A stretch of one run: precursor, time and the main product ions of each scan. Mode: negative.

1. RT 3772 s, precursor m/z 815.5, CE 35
LARGE (50-100%) | 559.2
MEDIUM (10-50%) | 537.2, 560.3
SMALL (0-10%) | 538.3, 756.3, 768.1, 769.1

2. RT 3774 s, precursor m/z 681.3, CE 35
LARGE (50-100%) | 550.8, 593.0
MEDIUM (10-50%) | 509.0, 551.9, 594.0, 634.9
SMALL (0-10%) | 510.1, 636.0

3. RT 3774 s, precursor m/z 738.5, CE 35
LARGE (50-100%) | 279.2
MEDIUM (10-50%) | 280.3, 476.2

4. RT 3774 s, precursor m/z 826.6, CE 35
LARGE (50-100%) | 766.3
MEDIUM (10-50%) | 764.2, 765.5, 767.3

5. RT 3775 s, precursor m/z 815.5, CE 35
LARGE (50-100%) | 559.2
MEDIUM (10-50%) | 537.3, 560.1
SMALL (0-10%) | 538.4, 561.2, 756.5, 767.8, 769.1

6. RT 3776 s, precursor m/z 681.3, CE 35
LARGE (50-100%) | 550.9, 592.9
MEDIUM (10-50%) | 509.0, 551.9, 593.9, 634.8
SMALL (0-10%) | 635.8, 653.2

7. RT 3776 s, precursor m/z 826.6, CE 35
LARGE (50-100%) | 766.3
MEDIUM (10-50%) | 764.4, 767.4

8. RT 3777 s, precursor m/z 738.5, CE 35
LARGE (50-100%) | 279.2
MEDIUM (10-50%) | 280.3, 476.2

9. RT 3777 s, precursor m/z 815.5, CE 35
LARGE (50-100%) | 559.1
MEDIUM (10-50%) | 537.3, 560.1
SMALL (0-10%) | 538.4, 756.2

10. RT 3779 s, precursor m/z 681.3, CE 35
LARGE (50-100%) | 550.9, 592.9
MEDIUM (10-50%) | 509.0, 551.9, 594.0, 634.8
SMALL (0-10%) | 510.0, 635.8, 653.2

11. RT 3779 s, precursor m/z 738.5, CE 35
LARGE (50-100%) | 279.2
MEDIUM (10-50%) | 280.2, 476.3

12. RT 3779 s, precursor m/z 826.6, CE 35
LARGE (50-100%) | 766.2
MEDIUM (10-50%) | 764.3, 767.3

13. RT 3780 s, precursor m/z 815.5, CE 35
LARGE (50-100%) | 559.2
MEDIUM (10-50%) | 537.2, 560.3
SMALL (0-10%) | 538.3, 767.4, 769.4

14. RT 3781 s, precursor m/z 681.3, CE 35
LARGE (50-100%) | 550.9, 593.0
MEDIUM (10-50%) | 508.9, 552.0, 593.9, 634.4, 635.0, 635.9
SMALL (0-10%) | 653.3

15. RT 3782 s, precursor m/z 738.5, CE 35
LARGE (50-100%) | 279.2
MEDIUM (10-50%) | 280.2, 476.2
SMALL (0-10%) | 692.9

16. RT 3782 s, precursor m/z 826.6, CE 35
LARGE (50-100%) | 766.3
MEDIUM (10-50%) | 764.3, 765.6, 767.3

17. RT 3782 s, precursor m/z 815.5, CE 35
LARGE (50-100%) | 559.2
MEDIUM (10-50%) | 537.3, 560.2
SMALL (0-10%) | 538.3, 756.4, 766.4

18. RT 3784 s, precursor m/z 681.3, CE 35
LARGE (50-100%) | 550.9, 592.9
MEDIUM (10-50%) | 509.0, 552.0, 593.9, 634.9, 636.0, 653.3
SMALL (0-10%) | 509.8, 633.9

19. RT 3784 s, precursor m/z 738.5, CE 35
LARGE (50-100%) | 279.2
MEDIUM (10-50%) | 280.3, 476.1

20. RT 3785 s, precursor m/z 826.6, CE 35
LARGE (50-100%) | 766.4
MEDIUM (10-50%) | 764.3, 765.5, 767.3

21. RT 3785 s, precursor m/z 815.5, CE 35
LARGE (50-100%) | 559.1
MEDIUM (10-50%) | 537.3, 560.2
SMALL (0-10%) | 538.4, 745.7, 756.3, 766.4, 768.2, 769.2

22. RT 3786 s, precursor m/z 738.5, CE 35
LARGE (50-100%) | 279.2
MEDIUM (10-50%) | 280.2, 476.2

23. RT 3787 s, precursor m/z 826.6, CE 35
LARGE (50-100%) | 766.3
MEDIUM (10-50%) | 764.3, 767.4

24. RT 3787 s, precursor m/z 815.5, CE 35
LARGE (50-100%) | 559.2
MEDIUM (10-50%) | 537.2, 560.3
SMALL (0-10%) | 538.2, 766.4, 767.7

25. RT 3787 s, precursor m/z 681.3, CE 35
LARGE (50-100%) | 551.1, 592.9
MEDIUM (10-50%) | 509.1, 550.4, 552.0, 594.0, 635.1, 635.8, 636.5, 653.3

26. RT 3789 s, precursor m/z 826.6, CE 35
LARGE (50-100%) | 766.3
MEDIUM (10-50%) | 764.3, 767.3

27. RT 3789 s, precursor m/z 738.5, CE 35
LARGE (50-100%) | 279.2
MEDIUM (10-50%) | 280.3, 476.3
SMALL (0-10%) | 668.5

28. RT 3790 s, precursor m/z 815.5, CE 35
LARGE (50-100%) | 559.2
MEDIUM (10-50%) | 537.2, 560.2
SMALL (0-10%) | 538.2, 555.4, 766.5, 768.1, 769.8

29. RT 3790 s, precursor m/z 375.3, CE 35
LARGE (50-100%) | 330.7
MEDIUM (10-50%) | 305.8, 328.8, 329.7, 331.7
SMALL (0-10%) | 307.0, 316.8, 328.1, 333.0, 375.1

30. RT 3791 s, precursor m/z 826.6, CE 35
LARGE (50-100%) | 766.3
MEDIUM (10-50%) | 764.3, 767.3

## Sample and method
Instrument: Thermo Scientific LTQ FT
